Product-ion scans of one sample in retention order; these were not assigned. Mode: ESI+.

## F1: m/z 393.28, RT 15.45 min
271.2036 -> 23; 347.3786 -> 22; 357.3540 -> 21; 375.3341 -> 407; 376.3205 -> 999

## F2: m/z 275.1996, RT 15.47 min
107.0543 -> 156; 135.1416 -> 129; 149.1908 -> 257; 153.1806 -> 88; 163.1879 -> 96; 191.1541 -> 698; 201.2368 -> 85; 205.2545 -> 375; 217.1796 -> 95; 219.2181 -> 304; 233.2211 -> 88; 247.1514 -> 69; 257.2361 -> 999; 258.1746 -> 104

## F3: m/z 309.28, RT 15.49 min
109.0905 -> 131; 123.0937 -> 99; 135.0396 -> 87; 149.1236 -> 65; 151.1552 -> 115; 163.1498 -> 57; 165.1509 -> 96; 207.1370 -> 60; 251.2113 -> 234; 253.1548 -> 125; 263.1672 -> 58; 273.2545 -> 221; 277.2841 -> 65; 291.2295 -> 999

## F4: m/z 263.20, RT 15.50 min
109.1009 -> 23; 123.1166 -> 51; 135.0802 -> 78; 149.0959 -> 52; 151.0751 -> 80; 161.0958 -> 40; 165.0908 -> 63; 175.1115 -> 133; 179.1064 -> 60; 189.1272 -> 38; 207.1376 -> 34; 245.1898 -> 47; 245.2259 -> 52; 263.2002 -> 999

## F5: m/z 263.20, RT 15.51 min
135.1376 -> 100; 137.1808 -> 67; 147.0233 -> 26; 149.1873 -> 164; 151.1241 -> 104; 161.2037 -> 68; 163.2102 -> 65; 165.1371 -> 100; 175.1349 -> 285; 179.2037 -> 160; 189.1145 -> 115; 207.1682 -> 141; 217.1952 -> 68; 245.2419 -> 999

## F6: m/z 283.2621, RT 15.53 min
95.0850 -> 252; 97.1008 -> 113; 109.1009 -> 325; 111.1164 -> 123; 121.1009 -> 112; 123.1166 -> 310; 137.1324 -> 187; 149.1323 -> 137; 151.1480 -> 169; 163.1477 -> 126; 227.0832 -> 234; 247.2419 -> 162; 265.2526 -> 110; 283.2625 -> 999

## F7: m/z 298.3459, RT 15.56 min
83.0799 -> 34; 154.0560 -> 76; 200.1736 -> 98; 239.2930 -> 29; 242.2041 -> 25; 245.2844 -> 42; 252.2048 -> 31; 253.2366 -> 25; 262.2896 -> 44; 263.2360 -> 167; 270.2733 -> 339; 280.2501 -> 624; 281.2030 -> 409; 298.3484 -> 999

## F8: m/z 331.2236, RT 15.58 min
149.0925 -> 64; 191.2470 -> 59; 205.2069 -> 36; 209.2136 -> 74; 229.1646 -> 32; 233.1430 -> 38; 247.1500 -> 81; 261.1466 -> 999; 271.2308 -> 77; 275.1857 -> 67; 285.2858 -> 45; 303.1884 -> 70; 312.2951 -> 77; 313.2567 -> 306

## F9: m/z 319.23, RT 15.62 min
123.0901 -> 52; 135.1277 -> 50; 137.1253 -> 59; 149.0426 -> 169; 151.1415 -> 152; 179.0842 -> 81; 191.1101 -> 62; 197.1438 -> 254; 207.1403 -> 40; 217.0992 -> 137; 263.1960 -> 94; 273.1848 -> 102; 283.2610 -> 41; 301.2090 -> 999

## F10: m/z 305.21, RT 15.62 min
99.0436 -> 128; 109.1009 -> 157; 113.0593 -> 141; 123.1166 -> 710; 127.0750 -> 305; 137.1324 -> 144; 149.0595 -> 398; 151.1477 -> 125; 165.1272 -> 196; 183.1376 -> 655; 212.2366 -> 161; 287.2001 -> 267; 287.2373 -> 166; 305.2098 -> 999

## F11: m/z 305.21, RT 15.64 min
109.1159 -> 87; 123.1049 -> 243; 127.1275 -> 113; 149.0627 -> 141; 151.0923 -> 183; 163.1502 -> 56; 165.1364 -> 179; 177.1040 -> 62; 183.1433 -> 772; 221.1772 -> 58; 247.2039 -> 69; 249.1752 -> 90; 269.2361 -> 102; 287.2469 -> 999

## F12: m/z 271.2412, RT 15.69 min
109.1410 -> 94; 161.1173 -> 224; 163.1568 -> 189; 165.0836 -> 189; 175.2243 -> 235; 177.1499 -> 174; 187.1237 -> 148; 189.1503 -> 155; 201.1126 -> 223; 209.1294 -> 124; 229.2150 -> 187; 235.2734 -> 85; 243.2033 -> 165; 253.2562 -> 999

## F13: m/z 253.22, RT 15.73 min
85.0909 -> 56; 109.0858 -> 111; 111.1387 -> 68; 123.1505 -> 145; 127.1417 -> 75; 137.0971 -> 121; 151.1341 -> 188; 165.1180 -> 73; 169.1842 -> 87; 183.1878 -> 56; 197.1257 -> 130; 207.1774 -> 314; 217.2672 -> 157; 235.1935 -> 999

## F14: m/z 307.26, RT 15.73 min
95.0850 -> 124; 107.0852 -> 73; 109.1008 -> 177; 121.1008 -> 102; 123.1166 -> 185; 135.1165 -> 100; 137.0958 -> 149; 137.1323 -> 86; 149.0592 -> 76; 149.1321 -> 86; 163.1477 -> 74; 249.2206 -> 103; 289.2523 -> 138; 307.2617 -> 999

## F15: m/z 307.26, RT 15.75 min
123.0891 -> 100; 137.0468 -> 128; 149.0802 -> 100; 163.1977 -> 82; 165.1590 -> 89; 181.0972 -> 114; 191.1490 -> 85; 205.2225 -> 95; 223.1683 -> 99; 249.2313 -> 215; 251.1211 -> 141; 261.2910 -> 87; 271.1740 -> 171; 289.2429 -> 999

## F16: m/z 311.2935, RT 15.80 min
109.1298 -> 505; 123.1412 -> 378; 125.1364 -> 128; 127.0993 -> 160; 137.1392 -> 292; 149.1507 -> 142; 151.1557 -> 999; 165.1845 -> 459; 179.1917 -> 193; 191.2146 -> 300; 205.2361 -> 175; 233.2555 -> 206; 275.3103 -> 860; 293.2627 -> 874

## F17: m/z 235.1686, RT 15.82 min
95.0851 -> 47; 113.0593 -> 29; 123.0438 -> 28; 135.0802 -> 52; 137.0594 -> 47; 147.0802 -> 39; 151.0750 -> 123; 161.0958 -> 99; 165.0907 -> 166; 175.1115 -> 30; 179.1064 -> 77; 193.1218 -> 44; 217.1585 -> 63; 235.1688 -> 999

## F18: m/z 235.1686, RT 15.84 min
69.0849 -> 64; 97.1157 -> 206; 111.1129 -> 97; 123.1132 -> 146; 135.0982 -> 158; 137.1058 -> 249; 151.1077 -> 413; 161.1476 -> 205; 165.1452 -> 534; 179.1417 -> 396; 189.1814 -> 115; 191.2387 -> 73; 193.2053 -> 163; 217.1706 -> 999

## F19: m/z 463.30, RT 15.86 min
209.2104 -> 78; 255.2046 -> 200; 333.3438 -> 51; 370.8283 -> 61; 376.2689 -> 320; 403.2484 -> 135; 405.2575 -> 999; 407.2307 -> 49; 417.3429 -> 100; 427.5218 -> 69; 444.3380 -> 109; 445.3564 -> 751; 446.3105 -> 263; 454.6549 -> 198

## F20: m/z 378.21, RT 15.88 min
97.1248 -> 102; 115.1547 -> 106; 227.2504 -> 101; 228.2867 -> 227; 248.0806 -> 135; 304.2786 -> 113; 318.2571 -> 141; 320.3977 -> 105; 322.3185 -> 182; 332.3244 -> 156; 350.3477 -> 141; 359.6628 -> 187; 360.3060 -> 999; 361.2238 -> 499

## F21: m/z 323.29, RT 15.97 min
109.0708 -> 54; 123.1276 -> 130; 149.1311 -> 43; 151.1638 -> 67; 165.2043 -> 48; 177.1628 -> 39; 179.1947 -> 44; 191.1409 -> 47; 197.1720 -> 36; 249.1981 -> 42; 265.2090 -> 76; 267.1659 -> 86; 287.2888 -> 180; 305.2483 -> 999

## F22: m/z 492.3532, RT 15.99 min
362.3347 -> 60; 363.3963 -> 69; 364.3748 -> 105; 379.2532 -> 96; 380.3155 -> 411; 392.7758 -> 244; 405.2637 -> 999; 432.4286 -> 60; 436.2513 -> 75; 447.3711 -> 84; 457.3149 -> 66; 474.3935 -> 345; 475.3429 -> 344; 483.8442 -> 206

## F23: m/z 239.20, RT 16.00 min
95.0850 -> 284; 109.1008 -> 388; 113.0592 -> 136; 123.0800 -> 154; 123.1165 -> 400; 133.0645 -> 204; 137.0960 -> 134; 137.1322 -> 304; 165.1271 -> 111; 183.1375 -> 130; 193.1947 -> 241; 203.1789 -> 141; 221.1897 -> 377; 239.1995 -> 999

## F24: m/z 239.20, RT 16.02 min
109.1006 -> 88; 113.0831 -> 49; 123.0351 -> 116; 133.0349 -> 78; 151.0723 -> 75; 155.1117 -> 89; 165.1043 -> 127; 169.2121 -> 81; 179.1628 -> 45; 181.1176 -> 92; 183.1225 -> 106; 193.1842 -> 287; 203.1387 -> 165; 221.1784 -> 999

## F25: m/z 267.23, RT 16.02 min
95.0851 -> 126; 109.1008 -> 142; 113.0594 -> 88; 123.1165 -> 157; 137.1323 -> 202; 141.0907 -> 72; 151.1479 -> 130; 165.1271 -> 110; 179.1428 -> 99; 183.1377 -> 267; 221.2259 -> 88; 231.2102 -> 97; 249.2210 -> 375; 267.2312 -> 999

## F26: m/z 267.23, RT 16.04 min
109.1286 -> 76; 123.0807 -> 119; 137.1230 -> 100; 151.1195 -> 104; 165.1081 -> 120; 169.1835 -> 60; 183.1176 -> 184; 193.1860 -> 56; 197.1432 -> 53; 209.1379 -> 80; 211.1296 -> 84; 221.2320 -> 185; 231.1946 -> 178; 249.2320 -> 999

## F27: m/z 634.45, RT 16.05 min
121.0644 -> 217; 131.0700 -> 73; 133.0856 -> 999; 147.0800 -> 150; 149.0958 -> 79; 165.0906 -> 290; 177.1117 -> 235; 184.0728 -> 52; 191.1065 -> 55; 209.1166 -> 122; 247.2051 -> 568; 273.2209 -> 78; 291.2311 -> 889; 335.2584 -> 55

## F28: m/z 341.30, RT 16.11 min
135.1296 -> 70; 138.1727 -> 51; 151.1244 -> 63; 169.1535 -> 42; 183.1500 -> 107; 191.1494 -> 43; 201.1891 -> 92; 219.1133 -> 999; 267.3009 -> 41; 281.1948 -> 40; 285.2395 -> 162; 313.3259 -> 38; 323.2643 -> 466; 324.3034 -> 67

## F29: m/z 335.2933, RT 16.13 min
156.1591 -> 30; 210.1920 -> 22; 212.2044 -> 37; 221.2682 -> 24; 226.2345 -> 34; 240.2769 -> 34; 252.2317 -> 39; 254.2191 -> 24; 266.3347 -> 28; 277.3137 -> 22; 280.1943 -> 41; 301.3430 -> 304; 318.2704 -> 132; 319.3121 -> 999

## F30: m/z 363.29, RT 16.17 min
89.1229 -> 94; 123.0831 -> 67; 133.1013 -> 77; 151.1097 -> 115; 165.1693 -> 67; 177.1391 -> 93; 195.1304 -> 344; 257.3114 -> 111; 303.3136 -> 64; 305.2983 -> 138; 307.1959 -> 195; 327.3107 -> 82; 345.3505 -> 999; 346.3435 -> 79

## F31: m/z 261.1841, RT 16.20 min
89.1226 -> 135; 107.0823 -> 452; 149.1627 -> 436; 151.1907 -> 95; 163.1462 -> 417; 177.1311 -> 781; 187.1795 -> 103; 191.1986 -> 762; 201.1595 -> 84; 203.2250 -> 173; 217.2389 -> 180; 219.2143 -> 77; 233.2664 -> 110; 243.1912 -> 999

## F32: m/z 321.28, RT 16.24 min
123.0980 -> 112; 149.1286 -> 115; 151.1555 -> 112; 163.1562 -> 78; 195.1757 -> 78; 209.1706 -> 193; 219.1698 -> 78; 237.1590 -> 114; 251.1993 -> 75; 263.1395 -> 133; 265.2076 -> 115; 275.2191 -> 80; 285.2765 -> 111; 303.2575 -> 999

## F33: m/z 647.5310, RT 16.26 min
140.1612 -> 50; 396.3311 -> 57; 460.4135 -> 31; 486.5313 -> 31; 508.4027 -> 706; 526.4710 -> 90; 534.4402 -> 49; 535.4264 -> 999; 536.3256 -> 35; 547.2489 -> 53; 547.9760 -> 42; 600.5683 -> 289; 629.5265 -> 145; 630.4341 -> 33

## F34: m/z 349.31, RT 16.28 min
97.1248 -> 120; 123.0620 -> 179; 125.1452 -> 100; 149.1173 -> 110; 179.1322 -> 80; 187.1559 -> 105; 189.1777 -> 95; 191.1477 -> 167; 289.2993 -> 96; 291.2238 -> 146; 293.2104 -> 85; 303.3030 -> 86; 331.3051 -> 999; 349.3099 -> 386

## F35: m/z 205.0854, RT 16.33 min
95.0645 -> 23; 123.1527 -> 39; 135.1555 -> 356; 149.1294 -> 999; 161.2097 -> 34; 163.2055 -> 227; 177.1741 -> 310; 187.1821 -> 122; 188.0409 -> 27

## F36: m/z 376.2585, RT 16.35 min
209.1160 -> 44; 292.2111 -> 81; 293.2212 -> 566; 302.2148 -> 212; 303.3296 -> 41; 316.2148 -> 47; 341.1987 -> 53; 358.2219 -> 999; 359.1937 -> 352

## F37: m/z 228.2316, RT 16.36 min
97.1219 -> 48; 115.1537 -> 23; 137.1528 -> 30; 151.1389 -> 60; 166.1672 -> 23; 170.1104 -> 55; 172.1771 -> 20; 175.1767 -> 378; 193.1577 -> 839; 210.2003 -> 375; 211.1625 -> 999

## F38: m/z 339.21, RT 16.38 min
123.0696 -> 23; 140.1314 -> 21; 149.0821 -> 28; 151.0808 -> 46; 217.1266 -> 52; 265.2141 -> 39; 275.3150 -> 42; 279.2862 -> 32; 281.3328 -> 29; 283.1449 -> 670; 293.2932 -> 191; 303.2808 -> 79; 321.2752 -> 999; 322.3868 -> 40

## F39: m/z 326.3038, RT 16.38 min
284.2943 -> 153; 298.3097 -> 763; 326.3048 -> 999

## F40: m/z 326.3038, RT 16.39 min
183.1533 -> 309; 255.1365 -> 46; 256.1883 -> 140; 270.2260 -> 43; 281.2358 -> 30; 284.2976 -> 145; 291.2607 -> 68; 298.3260 -> 999; 299.3586 -> 32; 308.2451 -> 421; 309.2811 -> 390

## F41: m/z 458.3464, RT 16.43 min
103.0386 -> 380; 121.0645 -> 739; 133.0857 -> 812; 147.0802 -> 138; 149.0956 -> 57; 165.0908 -> 933; 177.1117 -> 147; 209.1169 -> 405; 227.1279 -> 95; 247.2051 -> 336; 271.1530 -> 80; 291.2313 -> 455; 315.1794 -> 999; 441.3214 -> 59

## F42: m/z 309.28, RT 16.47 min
109.1457 -> 143; 123.1066 -> 71; 137.1245 -> 51; 149.1547 -> 73; 151.1571 -> 104; 163.1820 -> 48; 165.1601 -> 98; 249.2388 -> 54; 251.2641 -> 288; 253.1783 -> 123; 267.2708 -> 52; 273.3000 -> 246; 277.2509 -> 58; 291.2785 -> 999

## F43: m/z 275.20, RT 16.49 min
107.1305 -> 195; 135.0544 -> 152; 149.1468 -> 278; 153.1581 -> 82; 163.1542 -> 86; 177.1892 -> 225; 191.1346 -> 789; 201.1602 -> 121; 203.1787 -> 88; 205.1408 -> 283; 217.1177 -> 120; 219.1546 -> 305; 257.1477 -> 999; 258.1392 -> 91

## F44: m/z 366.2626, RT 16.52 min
149.0800 -> 45; 245.2776 -> 61; 297.1389 -> 336; 308.3131 -> 115; 309.1194 -> 53; 310.2053 -> 37; 311.2120 -> 50; 320.3542 -> 74; 321.3320 -> 52; 330.2958 -> 174; 331.3495 -> 79; 334.2010 -> 49; 336.3659 -> 44; 348.3574 -> 999

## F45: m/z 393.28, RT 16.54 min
271.1352 -> 30; 335.2509 -> 28; 337.2746 -> 30; 347.2994 -> 21; 357.2875 -> 27; 375.2922 -> 455; 376.2339 -> 999; 393.2854 -> 59

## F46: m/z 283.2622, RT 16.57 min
95.1219 -> 63; 99.1185 -> 121; 109.1164 -> 89; 123.1301 -> 156; 137.1295 -> 115; 141.1308 -> 102; 151.1526 -> 118; 165.1713 -> 79; 191.1918 -> 67; 207.1753 -> 39; 213.1123 -> 43; 241.2314 -> 47; 247.2498 -> 528; 265.2524 -> 999

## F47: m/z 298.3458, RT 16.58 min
137.1392 -> 33; 152.1544 -> 30; 220.2230 -> 26; 235.2864 -> 24; 238.2370 -> 26; 242.2617 -> 20; 252.1290 -> 32; 253.2749 -> 44; 262.2738 -> 87; 263.2430 -> 140; 270.3039 -> 525; 280.2727 -> 999; 281.2683 -> 418

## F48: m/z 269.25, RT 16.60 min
109.0790 -> 122; 123.1188 -> 122; 127.1232 -> 97; 137.1214 -> 86; 141.0631 -> 63; 149.1003 -> 117; 151.0955 -> 62; 163.1701 -> 60; 167.1366 -> 59; 213.2399 -> 78; 227.1530 -> 77; 233.2133 -> 663; 237.3009 -> 65; 251.2304 -> 999

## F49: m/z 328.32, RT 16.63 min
169.1656 -> 40; 170.1101 -> 55; 253.0384 -> 34; 268.3104 -> 32; 272.3167 -> 28; 286.3076 -> 25; 292.3183 -> 35; 293.2661 -> 21; 310.3318 -> 999; 311.2632 -> 418

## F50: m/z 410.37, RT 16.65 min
288.1690 -> 57; 350.3006 -> 553; 351.3150 -> 45; 352.4087 -> 282; 364.3901 -> 77; 365.3693 -> 57; 368.3725 -> 46; 369.1625 -> 60; 374.3655 -> 119; 375.3512 -> 64; 390.8283 -> 31; 392.3254 -> 999; 393.3903 -> 613; 410.3748 -> 273

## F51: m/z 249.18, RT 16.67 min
109.1322 -> 173; 123.0956 -> 232; 135.1581 -> 142; 137.1751 -> 104; 149.0946 -> 230; 151.1136 -> 300; 161.1058 -> 79; 163.2111 -> 155; 165.1218 -> 264; 175.2215 -> 192; 179.1470 -> 305; 191.1927 -> 95; 193.1312 -> 281; 231.2109 -> 999

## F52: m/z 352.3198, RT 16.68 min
95.0851 -> 291; 97.1007 -> 63; 109.1008 -> 241; 123.1165 -> 194; 135.1167 -> 59; 137.1323 -> 119; 141.1273 -> 74; 142.1587 -> 79; 151.1479 -> 58; 161.1322 -> 60; 307.2990 -> 93; 317.2833 -> 219; 335.2938 -> 999; 352.3214 -> 171

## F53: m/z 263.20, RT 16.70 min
123.1166 -> 48; 135.0803 -> 94; 149.0958 -> 55; 151.0751 -> 84; 161.0959 -> 34; 165.0908 -> 63; 175.1115 -> 123; 177.0906 -> 15; 178.0943 -> 25; 179.1064 -> 59; 189.1272 -> 31; 245.1899 -> 37; 245.2260 -> 30; 263.2002 -> 999

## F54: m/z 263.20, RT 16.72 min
109.0883 -> 60; 123.0964 -> 148; 135.1616 -> 148; 149.0817 -> 175; 151.1588 -> 97; 163.1660 -> 110; 165.1003 -> 109; 175.1149 -> 333; 177.1783 -> 62; 179.1277 -> 175; 189.1117 -> 107; 205.2555 -> 65; 207.2529 -> 87; 245.1915 -> 999

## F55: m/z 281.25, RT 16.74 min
109.1039 -> 82; 123.1026 -> 132; 149.0442 -> 71; 151.1062 -> 81; 165.1681 -> 82; 205.1998 -> 128; 206.1290 -> 84; 207.1194 -> 200; 223.1904 -> 179; 235.2693 -> 70; 245.2438 -> 336; 246.2495 -> 88; 263.2462 -> 999; 264.2647 -> 198

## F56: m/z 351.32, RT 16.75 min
109.0338 -> 69; 123.1597 -> 57; 149.1779 -> 43; 151.0706 -> 103; 191.1757 -> 102; 229.0286 -> 42; 249.2732 -> 33; 277.2129 -> 34; 293.2477 -> 48; 295.2286 -> 59; 315.2728 -> 166; 333.2739 -> 999; 334.2486 -> 113; 335.3109 -> 66

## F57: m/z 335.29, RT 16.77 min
123.1311 -> 121; 137.1090 -> 71; 195.1809 -> 57; 207.2490 -> 66; 209.1539 -> 74; 221.1560 -> 56; 235.2634 -> 68; 237.1773 -> 76; 251.2696 -> 73; 277.3009 -> 90; 279.2955 -> 80; 299.2662 -> 130; 317.2847 -> 999; 318.2970 -> 63

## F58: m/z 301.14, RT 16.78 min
135.0800 -> 25; 140.1432 -> 182; 141.1465 -> 31; 149.0595 -> 145; 188.0830 -> 31; 189.0910 -> 119; 217.1219 -> 610; 245.1528 -> 34; 263.7329 -> 70; 264.2345 -> 39; 282.3152 -> 175; 283.2056 -> 49; 283.3182 -> 48; 301.1403 -> 999

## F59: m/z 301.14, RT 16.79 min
141.1202 -> 84; 149.0689 -> 219; 175.1862 -> 77; 189.1721 -> 176; 203.1540 -> 66; 217.1573 -> 999; 231.1857 -> 98; 243.2233 -> 110; 245.2546 -> 273; 255.3024 -> 137; 259.2290 -> 96; 264.0877 -> 94; 273.1926 -> 96; 283.2791 -> 676

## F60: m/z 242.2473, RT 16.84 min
56.9890 -> 32; 109.0940 -> 33; 115.1486 -> 36; 116.1001 -> 45; 129.1011 -> 51; 136.1740 -> 34; 139.1620 -> 39; 168.1668 -> 33; 172.1440 -> 33; 201.2360 -> 51; 206.2372 -> 207; 210.2250 -> 83; 224.1733 -> 999; 225.2332 -> 673

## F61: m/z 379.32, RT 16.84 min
95.0851 -> 61; 109.1009 -> 176; 121.1008 -> 53; 123.1166 -> 125; 137.1322 -> 60; 149.0594 -> 71; 149.1323 -> 72; 151.1478 -> 87; 163.1477 -> 53; 233.2259 -> 64; 257.1535 -> 75; 343.2988 -> 105; 361.3091 -> 359; 379.3174 -> 999

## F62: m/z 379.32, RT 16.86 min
109.0313 -> 45; 123.0798 -> 31; 149.1923 -> 49; 151.1155 -> 40; 191.1229 -> 34; 251.1825 -> 75; 257.1311 -> 61; 291.2187 -> 47; 305.2414 -> 52; 319.2266 -> 61; 321.2902 -> 60; 333.2844 -> 46; 343.2595 -> 129; 361.2688 -> 999

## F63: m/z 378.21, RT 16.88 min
113.0973 -> 88; 123.1334 -> 142; 156.9873 -> 100; 266.2355 -> 93; 294.2055 -> 142; 305.2176 -> 99; 318.3233 -> 111; 320.3371 -> 79; 332.2484 -> 169; 333.2973 -> 165; 343.3385 -> 109; 350.3235 -> 109; 360.3403 -> 999; 361.3324 -> 435

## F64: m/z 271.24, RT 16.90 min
135.0922 -> 123; 147.1338 -> 166; 149.1034 -> 286; 161.0862 -> 184; 163.1785 -> 154; 165.0786 -> 193; 175.1586 -> 228; 177.1018 -> 155; 189.1239 -> 113; 201.1325 -> 260; 215.1684 -> 583; 229.1414 -> 197; 243.1639 -> 117; 253.2379 -> 999

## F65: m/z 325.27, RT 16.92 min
123.1208 -> 112; 137.0814 -> 58; 151.1368 -> 45; 163.1785 -> 47; 165.1723 -> 68; 267.1826 -> 84; 269.1810 -> 139; 283.2227 -> 53; 284.3526 -> 41; 289.2867 -> 161; 298.3524 -> 233; 307.2773 -> 999; 308.3091 -> 281; 315.7234 -> 74

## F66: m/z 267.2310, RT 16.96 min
95.0851 -> 226; 109.1009 -> 231; 113.0594 -> 163; 123.1166 -> 261; 137.1324 -> 363; 151.1479 -> 212; 165.1271 -> 156; 165.1634 -> 115; 179.1429 -> 163; 183.1378 -> 357; 221.2261 -> 134; 231.2104 -> 146; 249.2210 -> 453; 267.2314 -> 999

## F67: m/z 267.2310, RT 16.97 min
123.1168 -> 111; 137.1232 -> 99; 151.0931 -> 101; 165.1665 -> 133; 169.0992 -> 71; 179.1737 -> 59; 183.1453 -> 174; 193.1841 -> 53; 197.1969 -> 58; 209.1715 -> 56; 211.1734 -> 62; 221.2381 -> 155; 231.2423 -> 174; 249.2136 -> 999

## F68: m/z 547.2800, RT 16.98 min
121.0647 -> 35; 133.0857 -> 187; 134.0889 -> 34; 165.0903 -> 77; 177.1119 -> 49; 184.0730 -> 124; 209.1167 -> 38; 291.2310 -> 66; 292.2340 -> 90; 349.2578 -> 311; 393.3188 -> 44; 404.2342 -> 53; 435.3194 -> 197; 461.3828 -> 999

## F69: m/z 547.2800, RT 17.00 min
282.2884 -> 33; 349.3191 -> 262; 435.2840 -> 436; 460.7792 -> 63; 461.4360 -> 938; 474.5223 -> 37; 487.3941 -> 35; 489.1949 -> 45; 491.3790 -> 39; 501.4317 -> 35; 512.4559 -> 34; 517.5511 -> 82; 529.4203 -> 275; 530.3927 -> 999

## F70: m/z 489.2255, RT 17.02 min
105.0701 -> 389; 119.1086 -> 272; 209.2163 -> 191; 229.0991 -> 352; 233.0827 -> 160; 265.1736 -> 359; 293.1108 -> 645; 369.1261 -> 607; 377.2639 -> 300; 383.2357 -> 999; 433.2337 -> 452; 443.3758 -> 168; 471.3197 -> 898; 472.4025 -> 450

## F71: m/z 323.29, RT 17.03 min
109.0937 -> 57; 123.1037 -> 155; 151.1197 -> 50; 163.1933 -> 47; 165.1808 -> 53; 177.1743 -> 48; 191.1734 -> 59; 221.2279 -> 45; 265.1500 -> 94; 267.1792 -> 106; 277.2374 -> 50; 287.2510 -> 235; 305.2187 -> 999; 306.0291 -> 51

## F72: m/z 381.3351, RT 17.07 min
95.0850 -> 198; 97.1007 -> 112; 109.1009 -> 544; 111.0801 -> 104; 111.1165 -> 110; 121.1008 -> 106; 123.1166 -> 331; 137.1323 -> 171; 149.1322 -> 134; 151.1478 -> 323; 163.1479 -> 159; 191.1793 -> 201; 345.3149 -> 259; 363.3249 -> 999

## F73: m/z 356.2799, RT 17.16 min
233.1852 -> 70; 234.1994 -> 152; 268.2503 -> 999; 269.2589 -> 34; 283.3113 -> 70; 298.2962 -> 35; 300.2069 -> 60; 312.3693 -> 31; 313.3596 -> 45; 320.3785 -> 35; 324.3059 -> 31; 338.3190 -> 260; 339.2885 -> 496; 341.2821 -> 78

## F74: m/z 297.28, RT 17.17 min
95.0835 -> 87; 109.0916 -> 135; 119.0851 -> 67; 123.0858 -> 124; 137.1572 -> 190; 151.1880 -> 246; 165.1249 -> 104; 179.1476 -> 122; 219.2364 -> 71; 233.2195 -> 77; 241.0970 -> 122; 251.2642 -> 96; 261.2558 -> 499; 279.2320 -> 999

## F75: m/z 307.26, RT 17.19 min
123.1541 -> 74; 149.1771 -> 69; 165.1441 -> 82; 181.1935 -> 68; 205.1590 -> 93; 223.1313 -> 104; 231.2842 -> 71; 237.2650 -> 84; 249.2173 -> 179; 251.1696 -> 161; 261.1761 -> 84; 271.2075 -> 133; 289.2328 -> 999; 307.2615 -> 76

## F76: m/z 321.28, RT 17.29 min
109.1197 -> 83; 123.0733 -> 95; 149.1108 -> 91; 151.0966 -> 98; 165.1813 -> 79; 193.1888 -> 75; 195.2517 -> 80; 209.1432 -> 296; 219.1313 -> 88; 237.2396 -> 94; 263.1909 -> 157; 265.1506 -> 107; 285.2763 -> 125; 303.2973 -> 999

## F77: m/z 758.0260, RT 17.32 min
255.2950 -> 133; 281.2565 -> 368; 282.2963 -> 123; 339.9940 -> 191; 429.2112 -> 84; 645.7111 -> 118; 646.6612 -> 178; 699.7997 -> 81; 722.6021 -> 296; 723.6102 -> 92; 727.0656 -> 77; 739.8776 -> 137; 740.6494 -> 999; 741.7343 -> 342

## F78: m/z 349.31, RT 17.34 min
109.0908 -> 125; 123.0815 -> 190; 133.0090 -> 97; 137.1684 -> 80; 149.1008 -> 121; 165.1859 -> 77; 191.1805 -> 150; 195.1735 -> 90; 235.2791 -> 76; 237.1800 -> 156; 291.2021 -> 156; 293.1984 -> 78; 313.2819 -> 117; 331.3803 -> 999

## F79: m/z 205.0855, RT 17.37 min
123.1030 -> 100; 147.1177 -> 23; 149.0432 -> 999; 187.1999 -> 150; 188.0888 -> 21

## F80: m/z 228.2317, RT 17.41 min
109.1264 -> 22; 133.0790 -> 22; 134.1043 -> 27; 165.1911 -> 23; 166.1906 -> 62; 170.1408 -> 52; 192.2031 -> 74; 193.1783 -> 895; 200.2184 -> 27; 210.1992 -> 256; 211.1518 -> 999

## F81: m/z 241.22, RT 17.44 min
129.0573 -> 30; 143.0923 -> 62; 171.1398 -> 109; 185.1403 -> 85; 199.2553 -> 22; 205.2437 -> 211; 209.1857 -> 26; 223.2188 -> 999

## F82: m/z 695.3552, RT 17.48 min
581.5354 -> 78; 583.4926 -> 114; 619.5432 -> 96; 635.6574 -> 99; 637.4504 -> 365; 639.3699 -> 181; 657.4182 -> 77; 659.4774 -> 159; 660.5138 -> 94; 665.4598 -> 179; 677.6509 -> 750; 678.4943 -> 519; 683.9404 -> 135; 686.8755 -> 999

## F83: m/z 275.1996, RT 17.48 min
135.0803 -> 70; 149.0596 -> 102; 153.1271 -> 37; 173.0959 -> 27; 177.0908 -> 31; 187.1115 -> 27; 191.1064 -> 111; 201.1272 -> 66; 203.1429 -> 28; 205.1221 -> 190; 215.1428 -> 24; 219.1377 -> 75; 257.1897 -> 107; 275.1998 -> 999

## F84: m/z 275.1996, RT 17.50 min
107.0686 -> 247; 135.1205 -> 137; 149.1454 -> 187; 153.1620 -> 105; 163.1572 -> 102; 177.1283 -> 156; 191.1416 -> 436; 201.1995 -> 102; 205.1591 -> 597; 215.1607 -> 71; 217.2552 -> 78; 219.1590 -> 294; 233.2551 -> 77; 257.2054 -> 999

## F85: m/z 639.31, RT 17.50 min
181.0257 -> 45; 313.1193 -> 34; 369.1818 -> 281; 377.0906 -> 38; 393.0859 -> 42; 394.0891 -> 73; 395.0912 -> 66; 433.1534 -> 66; 526.1830 -> 132; 527.1862 -> 297; 582.2449 -> 195; 583.2485 -> 999; 611.3252 -> 237; 639.3101 -> 217

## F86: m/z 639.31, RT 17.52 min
369.1872 -> 43; 527.2266 -> 37; 581.4468 -> 24; 582.4022 -> 231; 583.2730 -> 999; 611.3280 -> 388; 621.3608 -> 26; 622.5027 -> 25

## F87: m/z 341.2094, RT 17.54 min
135.0324 -> 141; 138.0976 -> 50; 149.0896 -> 45; 151.0722 -> 98; 163.0747 -> 119; 191.1664 -> 48; 201.0999 -> 140; 219.1268 -> 999; 285.2085 -> 65; 298.3197 -> 73; 299.3256 -> 52; 313.3138 -> 38; 323.2414 -> 371; 324.3349 -> 43

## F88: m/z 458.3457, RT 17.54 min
93.0691 -> 47; 103.0386 -> 45; 121.0645 -> 999; 133.0856 -> 623; 135.0810 -> 51; 147.0802 -> 171; 149.0954 -> 73; 163.1114 -> 55; 165.0907 -> 732; 177.1114 -> 75; 209.1167 -> 195; 247.2052 -> 370; 291.2310 -> 256; 315.1798 -> 173

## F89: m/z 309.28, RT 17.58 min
109.0998 -> 151; 123.1097 -> 89; 137.0948 -> 59; 151.1191 -> 130; 165.1363 -> 106; 177.1042 -> 58; 193.1389 -> 50; 207.1604 -> 62; 251.2574 -> 336; 253.0455 -> 111; 273.2734 -> 253; 277.2292 -> 58; 291.2683 -> 999; 292.2859 -> 70

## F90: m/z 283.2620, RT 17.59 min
95.0850 -> 189; 97.1007 -> 82; 109.1008 -> 189; 121.1008 -> 82; 123.1166 -> 149; 135.1167 -> 84; 137.1323 -> 84; 149.1321 -> 88; 151.1478 -> 71; 163.1477 -> 65; 213.1271 -> 105; 247.2417 -> 96; 265.2523 -> 87; 283.2625 -> 999

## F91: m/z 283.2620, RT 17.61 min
109.0968 -> 68; 123.0696 -> 106; 125.0703 -> 43; 137.1041 -> 94; 165.1905 -> 86; 177.1475 -> 45; 191.1810 -> 61; 207.1028 -> 37; 213.1660 -> 63; 227.2349 -> 37; 237.2312 -> 38; 241.1375 -> 66; 247.2185 -> 405; 265.2389 -> 999

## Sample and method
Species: Homo sapiens
Instrument: LTQ Orbitrap Velos
Material: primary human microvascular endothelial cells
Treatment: mock infection
Time: 24 h
Extract: MPLEx chloroform phase (lipids)
Method: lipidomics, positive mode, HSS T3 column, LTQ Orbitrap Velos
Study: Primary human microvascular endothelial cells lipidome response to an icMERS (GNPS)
